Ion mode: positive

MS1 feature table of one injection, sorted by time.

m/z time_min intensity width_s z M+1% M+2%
574.532 17.12 5.2e1 4 - - -
607.597 17.12 5.2e1 10 - - -
558.511 17.12 2.7e1 8 - - -
544.472 17.12 2.5e1 4 - - -
419.309 17.12 4.4e1 8 - - -
572.513 17.12 3.9e1 7 - - -
399.312 17.12 3.8e1 8 - - -
718.710 17.12 2.6e1 5 - - -
513.522 17.12 2.0e1 5 - - -
480.447 17.12 1.7e1 5 - - -
649.636 17.13 4.7e1 3 - - -
688.669 17.13 4.2e1 5 - - -
637.640 17.13 4.0e1 4 - - -
642.592 17.13 3.5e1 3 - - -
569.579 17.13 2.9e1 6 - - -
532.469 17.13 2.8e1 5 - - -
497.481 17.13 2.2e1 3 - - -
693.694 17.13 2.2e1 6 - - -
577.402 17.13 2.1e1 5 - - -
685.632 17.13 1.9e1 4 - - -
102.093 17.13 1.7e1 7 - - -
105.954 17.13 1.2e1 4 - - -
335.272 17.13 1.0e1 3 - - -
588.546 17.14 5.1e1 14 - - -
441.304 17.14 4.8e1 15 - - -
579.568 17.14 4.4e1 6 - - -
633.599 17.14 4.1e1 9 - - -
415.292 17.14 2.5e1 5 - - -
129.987 17.14 2.3e1 8 - - -
703.697 17.14 2.0e1 5 - - -
734.735 17.14 1.7e1 4 - - -
534.496 17.15 5.1e1 9 - - -
574.521 17.15 5.1e1 4 - - -
587.524 17.15 3.2e1 10 - - -
540.540 17.16 5.3e1 7 - - -
549.517 17.16 4.9e1 5 - - -
535.501 17.16 3.6e1 10 - - -
670.617 17.16 3.5e1 8 - - -
313.238 17.16 3.2e1 4 - - -
429.320 17.16 3.0e1 8 - - -
391.283 17.16 2.5e1 15 - - -
273.161 17.16 2.4e1 5 - - -
731.719 17.16 1.2e1 4 - - -
443.326 17.17 4.8e1 6 - - -
653.672 17.17 3.1e1 7 - - -
651.652 17.17 4.4e1 14 - - -
704.699 17.17 4.0e1 13 - - -
413.273 17.17 3.9e1 4 - - -
508.484 17.17 3.3e1 14 - - -
217.102 17.17 3.0e1 5 - - -
539.545 17.17 3.0e1 5 - - -
581.579 17.18 4.5e1 6 - - -
737.537 17.18 4.2e1 4 - - -
355.278 17.18 3.4e1 8 - - -
495.463 17.18 1.8e1 4 - - -
758.704 17.18 1.7e1 5 - - -
586.510 17.19 4.0e1 3 - - -
525.504 17.19 3.8e1 7 - - -
626.562 17.19 3.1e1 4 - - -
585.507 17.19 2.9e1 8 - - -
479.427 17.19 1.5e1 5 - - -
702.684 17.20 3.3e1 13 - - -
523.502 17.20 2.9e1 3 - - -
442.307 17.20 1.9e1 4 - - -
649.465 17.20 1.4e1 2 - - -
357.264 17.21 5.3e1 11 - - -
614.538 17.21 4.8e1 4 - - -
619.586 17.21 4.1e1 6 - - -
570.465 17.21 3.2e1 10 - - -
631.597 17.21 2.8e1 6 - - -
731.507 17.21 2.5e1 5 - - -
424.362 17.21 1.7e1 4 - - -
331.203 17.21 1.4e1 9 - - -
565.550 17.22 4.4e1 3 - - -
844.638 17.22 3.6e1 7 - - -
521.479 17.22 3.2e1 14 - - -
643.571 17.22 2.9e1 5 - - -
366.320 17.22 1.2e1 8 - - -
540.544 17.23 4.7e1 6 - - -
656.604 17.23 4.7e1 8 - - -
146.978 17.23 4.4e1 5 - - -
506.474 17.23 2.7e1 9 - - -
394.343 17.23 1.9e1 8 - - -
554.564 17.23 4.8e1 3 - - -
621.607 17.24 5.3e1 4 - - -
652.667 17.24 5.0e1 9 - - -
534.490 17.24 4.2e1 6 - - -
553.556 17.24 4.2e1 4 - - -
313.236 17.24 3.9e1 7 - - -
575.530 17.24 3.7e1 6 - - -
599.508 17.24 3.3e1 8 - - -
559.493 17.24 2.5e1 4 - - -
494.465 17.24 2.5e1 4 - - -
623.625 17.25 5.1e1 5 - - -
609.595 17.25 5.0e1 5 - - -
663.655 17.25 3.8e1 13 - - -
690.692 17.25 3.8e1 4 - - -
261.136 17.25 1.7e1 4 - - -
493.445 17.25 1.6e1 8 - - -
705.703 17.25 1.5e1 4 - - -
496.475 17.26 3.3e1 6 - - -
511.504 17.26 2.9e1 6 - - -
558.480 17.26 2.7e1 4 - - -
265.961 17.26 2.6e1 13 - - -
513.406 17.26 2.0e1 8 - - -
517.455 17.26 1.7e1 3 - - -
672.634 17.27 5.1e1 10 - - -
607.588 17.27 4.7e1 6 - - -
579.564 17.27 4.4e1 8 - - -
355.281 17.27 3.8e1 10 - - -
406.328 17.27 3.4e1 11 - - -
692.694 17.27 3.3e1 6 - - -
339.336 17.27 3.2e1 5 - - -
498.502 17.27 2.9e1 11 - - -
768.707 17.27 1.6e1 4 - - -
512.411 17.27 1.6e1 6 - - -
111.017 17.27 1.3e1 6 - - -
510.488 17.28 5.0e1 12 - - -
591.554 17.28 4.9e1 10 - - -
385.292 17.28 4.3e1 20 - - -
217.104 17.28 3.1e1 7 - - -
698.653 17.28 3.0e1 5 - - -
573.507 17.28 2.9e1 3 - - -
439.384 17.28 1.5e1 4 - - -
401.290 17.28 4.9e1 6 - - -
645.594 17.28 3.1e1 7 - - -
532.460 17.28 2.6e1 5 - - -
555.567 17.28 2.4e1 5 - - -
341.272 17.28 1.9e1 3 - - -
443.333 17.29 4.8e1 10 - - -
628.574 17.29 4.7e1 10 - - -
413.270 17.29 4.4e1 3 - - -
546.495 17.29 4.1e1 4 - - -
570.472 17.29 3.3e1 7 - - -
728.703 17.29 2.8e1 3 - - -
507.474 17.29 2.6e1 5 - - -
103.956 17.29 2.5e1 15 - - -
544.476 17.29 2.4e1 13 - - -
613.528 17.29 2.4e1 4 - - -
684.212 17.29 2.3e1 3 - - -
505.442 17.29 2.1e1 4 - - -
483.455 17.29 1.5e1 5 - - -
549.508 17.30 4.8e1 22 - - -
526.537 17.30 4.4e1 6 - - -
445.315 17.30 3.9e1 15 - - -
546.505 17.30 3.2e1 5 - - -
503.412 17.30 1.8e1 5 - - -
563.527 17.31 4.2e1 6 - - -
665.657 17.31 3.8e1 7 - - -
569.581 17.31 3.2e1 8 - - -
339.342 17.31 3.0e1 4 - - -
605.563 17.32 4.7e1 7 - - -
357.262 17.32 4.1e1 7 - - -
487.360 17.32 3.9e1 10 - - -
670.626 17.32 3.3e1 3 - - -
673.648 17.32 2.2e1 3 - - -
102.087 17.32 2.0e1 5 - - -
499.395 17.32 1.2e1 6 - - -
524.515 17.33 5.3e1 14 - - -
539.531 17.33 4.6e1 6 - - -
551.521 17.33 4.3e1 6 - - -
716.683 17.33 3.3e1 5 - - -
533.467 17.33 3.2e1 8 - - -
415.294 17.33 2.8e1 5 - - -
657.606 17.33 2.6e1 4 - - -
492.452 17.33 2.1e1 6 - - -
485.376 17.34 1.2e1 6 - - -
577.544 17.34 4.6e1 6 - - -
645.607 17.34 4.3e1 7 - - -
597.608 17.34 4.2e1 11 - - -
684.627 17.34 3.4e1 4 - - -
559.482 17.34 3.0e1 5 - - -
667.684 17.34 2.7e1 2 - - -
589.542 17.35 3.9e1 11 - - -
599.528 17.35 3.8e1 4 - - -
556.575 17.35 3.4e1 5 - - -
718.697 17.35 2.8e1 6 - - -
695.481 17.35 1.9e1 3 - - -
732.720 17.35 1.8e1 3 - - -
504.436 17.35 1.8e1 5 - - -
548.510 17.36 5.2e1 16 - - -
678.681 17.36 5.1e1 24 - - -
574.532 17.36 4.3e1 5 - - -
659.608 17.36 3.8e1 7 - - -
567.552 17.36 3.8e1 3 - - -
508.476 17.36 3.6e1 6 - - -
385.288 17.36 3.3e1 6 - - -
519.457 17.36 2.7e1 6 - - -
129.989 17.36 2.5e1 11 - - -
514.527 17.36 2.0e1 4 - - -
444.341 17.36 1.7e1 4 - - -
526.526 17.37 4.8e1 6 - - -
443.328 17.37 4.6e1 5 - - -
339.352 17.37 2.5e1 6 - - -
468.419 17.37 2.4e1 5 - - -
493.450 17.37 1.6e1 3 - - -
697.591 17.37 1.6e1 6 - - -
591.554 17.38 5.3e1 8 - - -
584.574 17.38 5.1e1 4 - - -
621.600 17.38 4.7e1 4 - - -
560.505 17.38 4.6e1 11 - - -
631.584 17.38 4.6e1 12 - - -
313.233 17.38 4.0e1 11 - - -
629.567 17.38 3.3e1 6 - - -
540.547 17.39 5.3e1 9 - - -
561.512 17.39 3.6e1 10 - - -
612.642 17.39 3.4e1 5 - - -
102.092 17.39 2.2e1 7 - - -
492.454 17.39 1.8e1 3 - - -
569.464 17.39 1.6e1 3 - - -
571.478 17.39 4.0e1 9 - - -
525.509 17.39 3.3e1 17 - - -
523.501 17.39 3.2e1 9 - - -
529.420 17.39 2.9e1 5 - - -
765.552 17.39 2.8e1 3 - - -
774.777 17.39 1.0e1 6 - - -
686.660 17.40 4.8e1 8 - - -
498.494 17.40 2.7e1 3 - - -
530.457 17.40 2.4e1 8 - - -
705.716 17.40 2.0e1 4 - - -
674.651 17.41 5.0e1 3 - - -
708.502 17.41 4.6e1 4 - - -
649.642 17.41 4.5e1 14 - - -
429.312 17.41 3.0e1 10 - - -
371.273 17.41 2.8e1 6 - - -
217.108 17.41 2.8e1 5 - - -
694.712 17.41 2.2e1 5 - - -
583.589 17.41 2.2e1 3 - - -
574.521 17.42 5.3e1 12 - - -
357.258 17.42 4.3e1 9 - - -
651.647 17.42 3.7e1 5 - - -
647.635 17.42 3.6e1 6 - - -
445.318 17.42 3.4e1 3 - - -
684.622 17.42 3.3e1 4 - - -
273.167 17.42 3.0e1 6 - - -
534.489 17.43 4.1e1 24 - - -
719.536 17.43 3.1e1 6 - - -
654.582 17.43 3.0e1 5 - - -
518.463 17.43 2.9e1 5 - - -
528.543 17.43 2.5e1 9 - - -
557.481 17.43 2.3e1 4 - - -
717.560 17.43 1.3e1 4 - - -
265.967 17.44 3.4e1 4 - - -
102.088 17.44 2.2e1 5 - - -
595.480 17.44 1.7e1 6 - - -
475.404 17.44 1.3e1 5 - - -
642.588 17.45 4.7e1 9 1 52 -
535.492 17.45 4.1e1 5 - - -
520.482 17.45 3.7e1 9 - - -
539.526 17.45 3.4e1 4 - - -
659.593 17.45 3.2e1 5 - - -
643.583 17.45 2.7e1 6 - - -
341.265 17.45 2.4e1 10 - - -
565.550 17.45 4.6e1 11 - - -
685.440 17.45 4.2e1 5 - - -
573.515 17.45 3.6e1 6 - - -
489.351 17.45 2.9e1 3 - - -
726.678 17.45 2.2e1 5 - - -
129.986 17.45 2.2e1 6 - - -
492.446 17.45 1.9e1 5 - - -
674.642 17.46 5.2e1 4 - - -
565.539 17.46 4.7e1 15 - - -
619.603 17.46 4.5e1 5 - - -
547.502 17.46 3.9e1 6 - - -
663.449 17.46 3.7e1 3 - - -
406.330 17.46 3.3e1 6 - - -
558.487 17.46 3.2e1 3 - - -
391.290 17.46 2.2e1 6 - - -
689.686 17.46 2.0e1 7 - - -
732.710 17.46 2.0e1 5 - - -
698.649 17.47 3.8e1 10 - - -
617.577 17.47 3.0e1 7 - - -
183.196 17.47 1.0e1 5 - - -
524.508 17.48 5.0e1 6 - - -
573.502 17.48 4.2e1 11 - - -
665.669 17.48 2.9e1 9 - - -
541.548 17.48 2.9e1 8 - - -
628.570 17.49 4.6e1 5 - - -
597.602 17.49 3.4e1 6 - - -
640.681 17.49 2.0e1 5 - - -
766.721 17.49 1.2e1 5 - - -
508.481 17.50 4.5e1 9 - - -
607.595 17.50 4.2e1 3 - - -
680.678 17.50 3.8e1 4 - - -
521.471 17.50 3.2e1 11 - - -
371.275 17.50 2.9e1 11 - - -
415.299 17.50 2.5e1 5 - - -
527.529 17.50 1.8e1 5 - - -
649.628 17.50 4.7e1 7 - - -
510.498 17.50 3.8e1 10 - - -
730.696 17.50 2.7e1 4 - - -
557.459 17.50 2.6e1 3 - - -
492.455 17.50 2.5e1 4 - - -
602.560 17.51 5.3e1 4 - - -
357.264 17.51 4.4e1 5 - - -
685.430 17.51 3.8e1 5 - - -
146.982 17.51 3.6e1 4 - - -
626.551 17.51 2.7e1 7 - - -
612.643 17.51 2.5e1 4 - - -
754.711 17.51 1.7e1 9 - - -
516.437 17.51 1.2e1 3 - - -
563.529 17.52 4.8e1 8 - - -
102.129 17.52 4.4e1 5 - - -
607.604 17.52 4.1e1 4 - - -
558.478 17.52 3.7e1 5 - - -
443.328 17.52 3.3e1 4 - - -
496.488 17.52 2.9e1 5 - - -
265.964 17.52 2.6e1 4 - - -
747.560 17.52 2.2e1 4 - - -
593.567 17.53 4.6e1 7 - - -
524.518 17.53 4.5e1 4 - - -
718.724 17.53 2.3e1 4 - - -
490.422 17.53 2.3e1 4 - - -
493.439 17.53 2.1e1 7 - - -
609.496 17.53 1.5e1 5 - - -
595.592 17.54 4.5e1 5 - - -
700.655 17.54 3.5e1 8 - - -
692.701 17.54 3.5e1 4 - - -
506.467 17.54 2.4e1 3 - - -
459.315 17.54 2.1e1 4 - - -
719.540 17.54 1.8e1 6 - - -
512.400 17.54 1.3e1 3 - - -
463.387 17.54 1.2e1 4 - - -
170.093 17.54 1.1e1 8 - - -
182.188 17.55 4.7e1 4 - - -
750.519 17.55 3.6e1 9 1 61 -
512.502 17.55 3.5e1 11 - - -
546.487 17.55 3.4e1 3 - - -
273.165 17.55 2.9e1 5 - - -
597.617 17.55 2.6e1 5 - - -
682.613 17.55 2.5e1 8 - - -
102.089 17.55 1.8e1 5 - - -
530.452 17.55 1.6e1 5 - - -
112.086 17.55 1.1e1 4 - - -
676.668 17.55 5.1e1 6 - - -
385.293 17.55 4.0e1 4 - - -
663.661 17.55 3.3e1 4 - - -
665.647 17.55 3.2e1 3 - - -
651.656 17.55 3.1e1 3 - - -
494.463 17.55 2.9e1 6 - - -
597.497 17.55 2.1e1 4 - - -
514.529 17.55 2.0e1 12 - - -
655.570 17.55 1.7e1 6 - - -
479.421 17.55 1.6e1 5 - - -
532.489 17.56 3.6e1 4 - - -
587.519 17.56 3.1e1 4 - - -
765.524 17.56 1.9e1 3 - - -
421.341 17.56 1.2e1 4 - - -
579.561 17.57 4.5e1 6 - - -
443.319 17.57 3.3e1 4 - - -
425.368 17.57 1.5e1 5 - - -
147.935 17.57 1.0e1 8 - - -
102.127 17.58 4.4e1 5 - - -
670.624 17.58 3.9e1 5 - - -
614.558 17.58 3.8e1 6 - - -
631.579 17.58 3.5e1 5 - - -
701.677 17.58 2.5e1 4 - - -
533.474 17.58 2.3e1 3 - - -
261.133 17.58 1.9e1 8 - - -
691.532 17.58 1.6e1 5 - - -
357.264 17.59 5.0e1 10 - - -
603.562 17.59 3.8e1 4 - - -
551.531 17.59 3.7e1 3 - - -
505.439 17.59 1.6e1 4 - - -
401.281 17.60 4.2e1 8 - - -
129.988 17.60 4.0e1 15 - - -
445.310 17.60 3.9e1 5 - - -
688.673 17.61 4.4e1 4 - - -
445.314 17.61 4.4e1 10 - - -
496.478 17.61 3.4e1 5 - - -
764.538 17.61 3.1e1 3 - - -
683.622 17.61 1.6e1 4 - - -
729.703 17.61 1.5e1 3 - - -
215.125 17.61 1.0e1 4 - - -
526.528 17.61 3.7e1 6 - - -
619.595 17.61 3.7e1 8 - - -
539.526 17.61 3.4e1 5 - - -
663.459 17.62 2.8e1 3 - - -
659.615 17.62 2.7e1 7 - - -
545.469 17.62 2.5e1 3 - - -
574.528 17.63 4.6e1 11 - - -
362.930 17.63 3.6e1 7 - - -
549.500 17.63 3.1e1 4 - - -
557.469 17.63 2.9e1 5 - - -
541.555 17.63 2.5e1 5 - - -
326.876 17.63 1.7e1 3 - - -
635.610 17.64 4.4e1 3 - - -
591.547 17.64 4.1e1 3 - - -
600.546 17.64 3.5e1 6 - - -
533.480 17.64 3.0e1 5 - - -
469.926 17.64 2.6e1 6 - - -
634.860 17.64 1.6e1 3 - - -
720.763 17.64 1.6e1 10 - - -
135.003 17.64 1.3e1 6 - - -
481.446 17.64 1.2e1 7 - - -
607.593 17.65 4.7e1 6 - - -
588.540 17.65 4.7e1 7 - - -
589.545 17.65 4.2e1 11 - - -
718.704 17.65 3.3e1 3 - - -
640.570 17.65 2.9e1 5 - - -
